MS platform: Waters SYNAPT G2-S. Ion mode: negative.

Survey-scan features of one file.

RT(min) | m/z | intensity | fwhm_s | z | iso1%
2.70 | 501.984 | 3.4e2 | 8 | - | -
2.70 | 375.157 | 2.9e2 | 10 | - | -
2.70 | 651.186 | 2.6e2 | 8 | - | -
2.70 | 555.040 | 2.6e2 | 13 | - | -
2.72 | 404.190 | 2.5e3 | 6 | - | -
2.72 | 127.076 | 2.1e3 | 4 | - | -
2.72 | 365.083 | 1.7e3 | 5 | - | -
2.72 | 379.194 | 1.5e3 | 4 | - | -
2.72 | 609.177 | 1.4e3 | 4 | - | -
2.72 | 565.114 | 9.4e2 | 7 | - | -
2.72 | 369.114 | 8.1e2 | 9 | - | -
2.72 | 304.120 | 4.0e2 | 15 | - | -
2.73 | 206.082 | 4.7e3 | 4 | - | -
2.73 | 371.132 | 4.7e3 | 5 | - | -
2.73 | 665.166 | 1.8e3 | 9 | 1 | 47
2.73 | 477.173 | 1.4e3 | 7 | - | -
2.73 | 164.071 | 1.4e3 | 5 | - | -
2.73 | 231.123 | 1.1e3 | 5 | - | -
2.73 | 187.097 | 9.7e2 | 10 | - | -
2.73 | 358.095 | 9.3e2 | 6 | - | -
2.73 | 463.120 | 5.2e2 | 9 | - | -
2.73 | 350.125 | 3.7e2 | 6 | - | -
2.73 | 400.135 | 2.6e2 | 11 | - | -
2.75 | 299.076 | 4.7e3 | 4 | - | -
2.75 | 306.137 | 4.6e3 | 6 | - | -
2.75 | 418.204 | 3.3e3 | 7 | - | -
2.75 | 549.156 | 2.7e3 | 5 | - | -
2.75 | 385.111 | 2.1e3 | 5 | - | -
2.75 | 162.023 | 1.5e3 | 5 | - | -
2.75 | 257.139 | 5.7e2 | 12 | - | -
2.75 | 449.100 | 5.5e2 | 13 | - | -
2.75 | 367.048 | 4.0e2 | 16 | - | -
2.78 | 256.118 | 2.9e3 | 5 | - | -
2.78 | 341.122 | 1.8e3 | 5 | - | -
2.78 | 111.081 | 1.6e3 | 5 | - | -
2.78 | 427.192 | 1.6e3 | 5 | - | -
2.78 | 320.116 | 1.3e3 | 5 | - | -
2.78 | 215.129 | 1.2e3 | 6 | - | -
2.78 | 429.209 | 1.1e3 | 7 | - | -
2.78 | 266.103 | 1.0e3 | 5 | - | -
2.78 | 282.133 | 9.5e2 | 8 | - | -
2.78 | 388.157 | 7.3e2 | 6 | - | -
2.78 | 197.082 | 6.3e2 | 10 | - | -
2.78 | 124.048 | 3.8e2 | 32 | - | -
2.78 | 252.087 | 3.7e2 | 7 | - | -
2.78 | 421.170 | 3.4e2 | 11 | - | -
2.78 | 213.113 | 3.3e2 | 11 | - | -
2.78 | 233.971 | 3.2e2 | 8 | - | -
2.78 | 154.015 | 2.7e2 | 14 | - | -
2.80 | 455.092 | 4.4e3 | 3 | 1 | 24
2.80 | 307.138 | 4.0e3 | 6 | - | -
2.80 | 378.156 | 2.9e3 | 6 | 1 | 31
2.80 | 332.116 | 2.3e3 | 10 | 1 | 18
2.80 | 216.124 | 1.6e3 | 3 | - | -
2.80 | 201.113 | 1.5e3 | 7 | - | -
2.80 | 441.172 | 1.0e3 | 8 | - | -
2.80 | 137.025 | 7.8e2 | 6 | - | -
2.80 | 432.186 | 7.6e2 | 8 | - | -
2.80 | 192.066 | 6.7e2 | 9 | - | -
2.80 | 647.118 | 6.2e2 | 8 | - | -
2.80 | 365.125 | 3.6e2 | 7 | - | -
2.80 | 289.074 | 3.3e2 | 12 | - | -
2.80 | 402.994 | 3.0e2 | 19 | - | -
2.81 | 156.045 | 4.4e3 | 3 | - | -
2.81 | 429.174 | 2.2e3 | 4 | - | -
2.81 | 121.030 | 8.2e2 | 10 | - | -
2.81 | 333.119 | 5.9e2 | 10 | - | -
2.81 | 381.116 | 5.6e2 | 7 | - | -
2.81 | 124.007 | 3.9e2 | 13 | - | -
2.83 | 865.205 | 2.3e3 | 4 | - | -
2.83 | 405.174 | 2.1e3 | 4 | 1 | 18
2.83 | 381.011 | 2.0e3 | 31 | 1 | 17
2.83 | 261.134 | 1.1e3 | 4 | - | -
2.83 | 195.066 | 1.1e3 | 4 | - | -
2.83 | 377.193 | 6.9e2 | 4 | - | -
2.83 | 353.126 | 6.7e2 | 7 | - | -
2.83 | 439.158 | 5.7e2 | 3 | - | -
2.83 | 461.066 | 5.3e2 | 5 | - | -
2.83 | 465.100 | 5.0e2 | 11 | - | -
2.83 | 297.169 | 4.1e2 | 8 | - | -
2.83 | 262.110 | 3.6e2 | 10 | - | -
2.83 | 315.108 | 3.4e2 | 8 | - | -
2.83 | 239.056 | 2.6e2 | 7 | - | -
2.85 | 255.065 | 4.3e3 | 4 | - | -
2.85 | 488.152 | 3.9e3 | 4 | 1 | 32
2.85 | 253.035 | 3.4e3 | 7 | - | -
2.85 | 469.050 | 2.6e3 | 4 | - | -
2.85 | 369.095 | 2.1e3 | 4 | - | -
2.85 | 254.103 | 1.6e3 | 4 | - | -
2.85 | 126.092 | 1.4e3 | 3 | - | -
2.85 | 392.135 | 1.3e3 | 6 | - | -
2.85 | 130.999 | 1.2e3 | 10 | - | -
2.85 | 291.133 | 1.2e3 | 5 | - | -
2.85 | 103.004 | 1.1e3 | 7 | - | -
2.85 | 529.062 | 1.0e3 | 6 | - | -
2.85 | 136.040 | 9.8e2 | 4 | - | -
2.85 | 437.163 | 7.7e2 | 6 | - | -
2.85 | 307.175 | 7.4e2 | 5 | - | -
2.85 | 447.089 | 4.4e2 | 6 | - | -
2.85 | 394.151 | 2.6e2 | 13 | - | -
2.87 | 253.050 | 3.8e3 | 4 | - | -
2.87 | 348.146 | 3.0e3 | 5 | - | -
2.87 | 204.998 | 2.4e3 | 23 | - | -
2.87 | 243.123 | 2.4e3 | 5 | - | -
2.87 | 521.163 | 1.8e3 | 4 | - | -
2.87 | 202.108 | 1.8e3 | 8 | - | -
2.87 | 121.066 | 1.3e3 | 4 | - | -
2.87 | 295.128 | 1.2e3 | 5 | - | -
2.87 | 167.036 | 9.8e2 | 9 | - | -
2.87 | 396.114 | 9.4e2 | 4 | - | -
2.87 | 433.205 | 6.9e2 | 10 | - | -
2.87 | 288.090 | 5.7e2 | 6 | - | -
2.87 | 303.071 | 4.9e2 | 5 | - | -
2.87 | 263.004 | 3.6e2 | 11 | - | -
2.87 | 179.056 | 3.3e2 | 16 | - | -
2.88 | 373.148 | 3.2e3 | 4 | - | -
2.88 | 263.150 | 2.3e3 | 4 | - | -
2.88 | 251.103 | 1.4e3 | 5 | - | -
2.88 | 187.133 | 1.4e3 | 5 | - | -
2.88 | 259.118 | 1.1e3 | 3 | - | -
2.88 | 245.139 | 1.1e3 | 4 | - | -
2.88 | 406.205 | 8.5e2 | 4 | - | -
2.88 | 358.197 | 8.3e2 | 4 | - | -
2.88 | 262.010 | 7.5e2 | 7 | - | -
2.88 | 399.037 | 7.1e2 | 11 | - | -
2.88 | 373.112 | 6.8e2 | 6 | - | -
2.88 | 404.168 | 6.8e2 | 11 | - | -
2.88 | 525.151 | 6.7e2 | 6 | - | -
2.88 | 239.092 | 5.8e2 | 7 | - | -
2.88 | 233.043 | 5.3e2 | 6 | - | -
2.88 | 443.187 | 4.8e2 | 19 | - | -
2.88 | 301.038 | 4.3e2 | 18 | - | -
2.88 | 217.018 | 4.0e2 | 9 | - | -
2.88 | 469.167 | 3.1e2 | 6 | - | -
2.90 | 283.153 | 1.6e3 | 4 | - | -
2.90 | 417.173 | 1.5e3 | 8 | 1 | 26
2.90 | 419.190 | 9.8e2 | 6 | - | -
2.90 | 367.142 | 9.5e2 | 5 | - | -
2.90 | 127.113 | 5.5e2 | 4 | - | -
2.90 | 374.159 | 5.5e2 | 10 | - | -
2.90 | 380.080 | 4.8e2 | 9 | - | -
2.90 | 404.173 | 4.4e2 | 21 | - | -
2.90 | 317.157 | 4.4e2 | 8 | - | -
2.90 | 387.163 | 3.9e2 | 7 | - | -
2.90 | 427.159 | 3.7e2 | 6 | - | -
2.90 | 259.155 | 3.0e2 | 12 | - | -
2.92 | 204.005 | 4.1e3 | 21 | 1 | 15
2.92 | 547.142 | 3.2e3 | 3 | - | -
2.92 | 385.111 | 2.1e3 | 5 | - | -
2.92 | 335.169 | 2.0e3 | 6 | - | -
2.92 | 223.061 | 1.9e3 | 5 | - | -
2.92 | 435.221 | 1.5e3 | 4 | - | -
2.92 | 229.107 | 1.1e3 | 5 | - | -
2.92 | 292.121 | 1.1e3 | 6 | - | -
2.92 | 301.164 | 7.6e2 | 9 | - | -
2.92 | 428.135 | 4.0e2 | 7 | - | -
2.92 | 309.144 | 3.6e2 | 8 | - | -
2.92 | 299.148 | 2.7e2 | 4 | - | -
2.92 | 391.154 | 2.5e2 | 9 | - | -
2.93 | 463.085 | 2.7e3 | 5 | 1 | 30
2.93 | 849.271 | 2.4e3 | 4 | 1 | 47
2.93 | 266.067 | 8.6e2 | 11 | - | -
2.93 | 389.179 | 3.4e2 | 13 | - | -
2.93 | 565.185 | 3.1e2 | 6 | - | -
2.93 | 359.167 | 2.9e2 | 11 | - | -
2.96 | 477.100 | 2.8e3 | 7 | - | -
2.96 | 201.113 | 2.6e3 | 5 | - | -
2.96 | 543.041 | 1.9e3 | 7 | - | -
2.96 | 193.051 | 1.6e3 | 6 | - | -
2.96 | 513.061 | 1.6e3 | 5 | - | -
2.96 | 183.102 | 9.4e2 | 6 | - | -
2.96 | 565.021 | 6.8e2 | 5 | - | -
2.96 | 461.106 | 6.7e2 | 8 | - | -
2.96 | 848.258 | 6.1e2 | 6 | - | -
2.96 | 368.144 | 3.5e2 | 9 | - | -
2.98 | 204.067 | 3.3e3 | 5 | - | -
2.98 | 307.139 | 2.9e3 | 5 | - | -
2.98 | 119.050 | 2.3e3 | 5 | - | -
2.98 | 236.094 | 1.0e3 | 7 | - | -
2.98 | 221.085 | 8.6e2 | 3 | - | -
2.98 | 483.030 | 6.7e2 | 5 | - | -
2.98 | 307.175 | 5.0e2 | 3 | - | -
2.98 | 344.115 | 4.9e2 | 12 | - | -
2.98 | 145.015 | 3.7e2 | 16 | - | -
2.98 | 244.996 | 3.6e2 | 43 | - | -
3.00 | 346.095 | 4.5e3 | 8 | 1 | 15
3.00 | 364.178 | 4.2e3 | 11 | 1 | 25
3.00 | 416.190 | 2.7e3 | 4 | - | -
3.00 | 359.132 | 2.5e3 | 4 | - | -
3.00 | 256.118 | 2.3e3 | 7 | - | -
3.00 | 375.128 | 1.5e3 | 9 | - | -
3.00 | 153.092 | 1.1e3 | 4 | - | -
3.00 | 424.159 | 7.5e2 | 4 | - | -
3.00 | 449.200 | 6.5e2 | 13 | - | -
3.00 | 377.180 | 6.2e2 | 10 | - | -
3.00 | 329.121 | 4.5e2 | 7 | - | -
3.00 | 327.106 | 4.2e2 | 7 | - | -
3.00 | 383.131 | 4.2e2 | 4 | - | -
3.00 | 268.036 | 4.1e2 | 5 | - | -
3.00 | 301.127 | 3.9e2 | 26 | - | -
3.00 | 243.999 | 3.1e2 | 7 | - | -
3.00 | 425.108 | 2.6e2 | 9 | - | -
3.00 | 339.107 | 2.6e2 | 4 | - | -
3.01 | 416.153 | 4.2e3 | 4 | - | -
3.01 | 427.194 | 2.8e3 | 5 | 1 | 32
3.01 | 206.082 | 2.5e3 | 7 | - | -
3.01 | 155.107 | 1.4e3 | 11 | - | -
3.01 | 491.153 | 9.0e2 | 5 | - | -
3.01 | 164.072 | 7.9e2 | 4 | - | -
3.01 | 397.110 | 4.6e2 | 10 | - | -
3.01 | 418.159 | 4.1e2 | 9 | - | -
3.01 | 793.247 | 3.6e2 | 11 | - | -
3.01 | 301.058 | 3.6e2 | 7 | - | -
3.01 | 481.099 | 3.3e2 | 19 | - | -
3.01 | 338.042 | 2.6e2 | 5 | - | -
3.01 | 377.144 | 2.5e2 | 10 | - | -
3.03 | 283.060 | 2.8e3 | 4 | - | -
3.03 | 239.090 | 2.5e3 | 8 | - | -
3.03 | 285.039 | 1.8e3 | 3 | - | -
3.03 | 413.142 | 1.3e3 | 4 | - | -
3.03 | 196.062 | 1.1e3 | 5 | - | -
3.03 | 225.113 | 8.8e2 | 6 | - | -
3.03 | 227.038 | 5.0e2 | 26 | - | -
3.03 | 547.107 | 3.1e2 | 5 | - | -
3.05 | 120.045 | 3.4e3 | 4 | - | -
3.05 | 136.040 | 1.9e3 | 4 | - | -
3.05 | 296.113 | 1.9e3 | 3 | - | -
3.05 | 318.137 | 1.4e3 | 5 | - | -
3.05 | 303.107 | 1.1e3 | 7 | - | -
3.05 | 187.097 | 1.0e3 | 3 | - | -
3.05 | 595.124 | 5.2e2 | 15 | - | -
3.05 | 215.128 | 5.0e2 | 11 | - | -
3.05 | 331.137 | 4.5e2 | 18 | - | -
3.05 | 355.138 | 3.2e2 | 5 | - | -
3.05 | 101.024 | 2.6e2 | 13 | - | -
3.07 | 371.130 | 2.0e3 | 4 | - | -
3.07 | 515.076 | 1.6e3 | 7 | - | -
3.07 | 129.092 | 1.3e3 | 3 | - | -
3.07 | 273.170 | 8.7e2 | 4 | - | -
3.07 | 595.161 | 8.6e2 | 4 | - | -
3.07 | 689.200 | 7.2e2 | 4 | - | -
3.07 | 275.113 | 6.4e2 | 4 | - | -
3.07 | 687.185 | 6.2e2 | 5 | - | -
3.07 | 447.220 | 4.4e2 | 4 | - | -
3.07 | 169.123 | 4.3e2 | 7 | - | -
3.07 | 263.003 | 3.3e2 | 4 | - | -
3.07 | 301.085 | 3.1e2 | 13 | - | -
3.08 | 228.124 | 4.3e3 | 6 | 1 | 12
3.08 | 545.057 | 2.8e3 | 7 | - | -
3.08 | 667.217 | 2.5e3 | 4 | - | -
3.08 | 475.084 | 1.9e3 | 6 | - | -
3.08 | 294.097 | 1.6e3 | 4 | - | -
3.08 | 397.147 | 1.5e3 | 7 | 1 | 32
3.08 | 403.159 | 1.2e3 | 7 | - | -
3.08 | 567.038 | 1.2e3 | 8 | - | -
3.08 | 137.024 | 9.8e2 | 9 | - | -
3.08 | 665.201 | 8.0e2 | 10 | - | -
3.08 | 362.161 | 6.4e2 | 5 | - | -
3.08 | 313.070 | 6.2e2 | 6 | - | -
3.08 | 250.108 | 5.2e2 | 6 | - | -
3.10 | 199.097 | 3.6e3 | 5 | 1 | 12
3.10 | 469.072 | 3.2e3 | 6 | 1 | 26
3.10 | 309.101 | 1.5e3 | 16 | - | -
3.10 | 258.134 | 1.1e3 | 6 | - | -
3.10 | 547.014 | 1.1e3 | 6 | - | -
3.10 | 881.204 | 8.4e2 | 4 | - | -
3.10 | 227.036 | 6.8e2 | 11 | - | -
3.10 | 485.044 | 6.7e2 | 6 | - | -
3.10 | 299.054 | 6.2e2 | 6 | - | -
3.10 | 341.088 | 4.5e2 | 8 | - | -
3.10 | 524.214 | 4.2e2 | 8 | - | -
3.10 | 448.021 | 3.7e2 | 6 | - | -
3.10 | 693.106 | 3.4e2 | 5 | - | -
3.10 | 262.011 | 3.3e2 | 8 | - | -
3.12 | 289.164 | 2.4e3 | 8 | 1 | 16
3.12 | 518.163 | 9.2e2 | 4 | - | -
3.12 | 536.124 | 7.3e2 | 7 | - | -
3.12 | 417.169 | 7.2e2 | 15 | - | -
3.12 | 321.154 | 3.6e2 | 6 | - | -
3.12 | 197.117 | 3.5e2 | 6 | - | -
3.12 | 215.092 | 3.4e2 | 14 | - | -
3.12 | 401.143 | 3.1e2 | 32 | - | -
3.15 | 399.163 | 3.5e3 | 6 | - | -
3.15 | 433.111 | 3.2e3 | 10 | 1 | 33
3.15 | 433.074 | 2.1e3 | 4 | - | -
3.15 | 283.154 | 1.4e3 | 8 | - | -
3.15 | 451.120 | 1.0e3 | 4 | - | -
3.15 | 223.061 | 9.7e2 | 5 | - | -
3.15 | 229.108 | 6.4e2 | 7 | - | -
3.15 | 240.084 | 5.8e2 | 7 | - | -
3.15 | 431.094 | 5.7e2 | 11 | - | -
3.15 | 302.053 | 5.5e2 | 13 | - | -
3.15 | 269.099 | 4.3e2 | 5 | - | -
3.15 | 150.092 | 4.2e2 | 9 | - | -
3.15 | 648.224 | 3.8e2 | 11 | - | -
3.15 | 380.061 | 3.3e2 | 8 | - | -
3.16 | 183.102 | 4.8e3 | 3 | - | -
3.16 | 211.061 | 2.1e3 | 6 | - | -
3.16 | 307.175 | 1.9e3 | 5 | - | -
3.16 | 306.993 | 1.1e3 | 34 | - | -
3.16 | 346.131 | 7.9e2 | 8 | - | -
3.16 | 315.180 | 7.8e2 | 5 | - | -
3.16 | 309.144 | 6.4e2 | 5 | - | -
3.16 | 342.097 | 5.8e2 | 7 | - | -
3.16 | 319.212 | 5.7e2 | 7 | - | -
3.16 | 411.128 | 4.4e2 | 8 | - | -
3.16 | 192.067 | 4.1e2 | 7 | - | -
3.16 | 266.993 | 3.8e2 | 15 | - | -
3.18 | 379.210 | 2.5e3 | 4 | - | -
3.18 | 404.180 | 2.2e3 | 6 | - | -
3.18 | 307.138 | 1.6e3 | 4 | - | -
3.18 | 262.111 | 1.6e3 | 6 | - | -
3.18 | 408.164 | 1.4e3 | 3 | - | -
3.18 | 361.127 | 1.2e3 | 3 | - | -
3.18 | 287.149 | 1.0e3 | 10 | - | -
3.18 | 271.153 | 6.6e2 | 5 | - | -
3.18 | 124.008 | 4.9e2 | 7 | - | -
3.18 | 334.130 | 3.3e2 | 17 | - | -
3.18 | 285.042 | 3.1e2 | 8 | - | -
3.18 | 445.168 | 2.8e2 | 11 | - | -
3.18 | 263.129 | 2.6e2 | 6 | - | -
3.20 | 431.189 | 4.2e3 | 4 | - | -
3.20 | 248.091 | 3.6e3 | 4 | 1 | 13
3.20 | 358.148 | 2.5e3 | 3 | - | -
3.20 | 273.006 | 2.4e3 | 45 | 1 | 17
3.20 | 429.174 | 1.4e3 | 5 | - | -
3.20 | 162.023 | 8.7e2 | 5 | - | -
3.20 | 547.139 | 6.5e2 | 4 | - | -
3.20 | 372.147 | 5.0e2 | 8 | - | -
3.20 | 472.214 | 4.7e2 | 3 | - | -
3.20 | 317.158 | 4.5e2 | 4 | - | -
3.20 | 147.045 | 4.4e2 | 6 | - | -
3.20 | 265.105 | 4.0e2 | 11 | - | -
3.20 | 300.016 | 3.8e2 | 13 | - | -
3.20 | 282.096 | 3.3e2 | 18 | - | -
3.20 | 284.028 | 2.7e2 | 11 | - | -
3.20 | 239.056 | 2.5e2 | 8 | - | -
3.21 | 439.157 | 2.7e3 | 4 | - | -
3.21 | 403.194 | 2.6e3 | 5 | - | -
3.21 | 276.090 | 1.9e3 | 4 | - | -
3.21 | 365.180 | 1.8e3 | 4 | - | -
3.21 | 273.170 | 1.6e3 | 4 | - | -
3.21 | 128.035 | 1.4e3 | 3 | - | -
3.21 | 236.092 | 1.3e3 | 4 | - | -
3.21 | 243.123 | 1.1e3 | 8 | - | -
3.21 | 171.102 | 1.1e3 | 4 | - | -
3.21 | 389.142 | 8.9e2 | 5 | - | -
3.21 | 226.108 | 8.9e2 | 6 | - | -
3.21 | 199.133 | 6.4e2 | 4 | - | -
3.21 | 350.088 | 4.7e2 | 7 | - | -
3.21 | 238.108 | 3.9e2 | 6 | - | -
3.21 | 340.044 | 2.6e2 | 6 | - | -
3.21 | 419.192 | 2.5e2 | 9 | - | -
3.21 | 415.191 | 2.5e2 | 8 | - | -
3.23 | 217.144 | 3.1e3 | 4 | - | -
3.23 | 186.056 | 2.7e3 | 4 | - | -
3.23 | 403.158 | 2.2e3 | 5 | 1 | 23
3.23 | 272.054 | 1.1e3 | 4 | - | -
3.23 | 248.005 | 1.1e3 | 12 | - | -
3.23 | 142.066 | 1.0e3 | 4 | - | -
3.23 | 223.061 | 1.0e3 | 4 | - | -
3.23 | 212.093 | 9.7e2 | 6 | - | -
3.23 | 509.035 | 9.3e2 | 37 | - | -
3.23 | 417.210 | 7.9e2 | 11 | - | -
3.23 | 493.130 | 3.8e2 | 11 | - | -
3.23 | 393.115 | 2.9e2 | 4 | - | -
3.23 | 167.072 | 2.8e2 | 27 | - | -
3.23 | 425.142 | 2.6e2 | 7 | - | -
3.25 | 240.123 | 3.1e3 | 4 | 1 | 13
3.25 | 359.168 | 2.7e3 | 3 | - | -
3.25 | 195.113 | 2.7e3 | 4 | - | -
3.25 | 375.163 | 7.9e2 | 5 | - | -
3.25 | 453.171 | 6.4e2 | 7 | - | -
3.25 | 269.102 | 5.2e2 | 8 | - | -
3.25 | 329.121 | 4.4e2 | 6 | - | -
3.25 | 310.126 | 4.2e2 | 7 | - | -
3.25 | 392.136 | 3.9e2 | 5 | - | -
3.25 | 526.033 | 3.6e2 | 24 | - | -
3.25 | 361.222 | 2.6e2 | 11 | - | -
3.27 | 271.154 | 2.7e3 | 4 | 1 | 21
3.27 | 463.084 | 1.8e3 | 4 | - | -
3.27 | 385.148 | 1.7e3 | 4 | - | -
3.27 | 193.050 | 8.8e2 | 21 | - | -
3.27 | 333.154 | 7.8e2 | 6 | - | -
3.27 | 379.173 | 5.3e2 | 17 | - | -
3.27 | 311.148 | 3.8e2 | 8 | - | -
3.27 | 284.149 | 3.2e2 | 10 | - | -
3.28 | 269.045 | 4.6e3 | 7 | 1 | 20
3.28 | 467.055 | 3.4e3 | 6 | 1 | 20
3.28 | 267.029 | 2.7e3 | 5 | 1 | 14
3.28 | 435.219 | 2.1e3 | 5 | - | -
3.28 | 389.178 | 1.1e3 | 8 | - | -
3.28 | 511.048 | 9.7e2 | 6 | - | -
3.28 | 193.035 | 9.5e2 | 6 | - | -
3.28 | 543.039 | 9.2e2 | 6 | - | -
3.28 | 371.094 | 7.3e2 | 4 | - | -
3.28 | 475.085 | 7.3e2 | 6 | - | -
3.28 | 301.164 | 7.1e2 | 7 | - | -
3.28 | 186.113 | 6.8e2 | 7 | - | -
3.28 | 508.216 | 6.8e2 | 7 | - | -
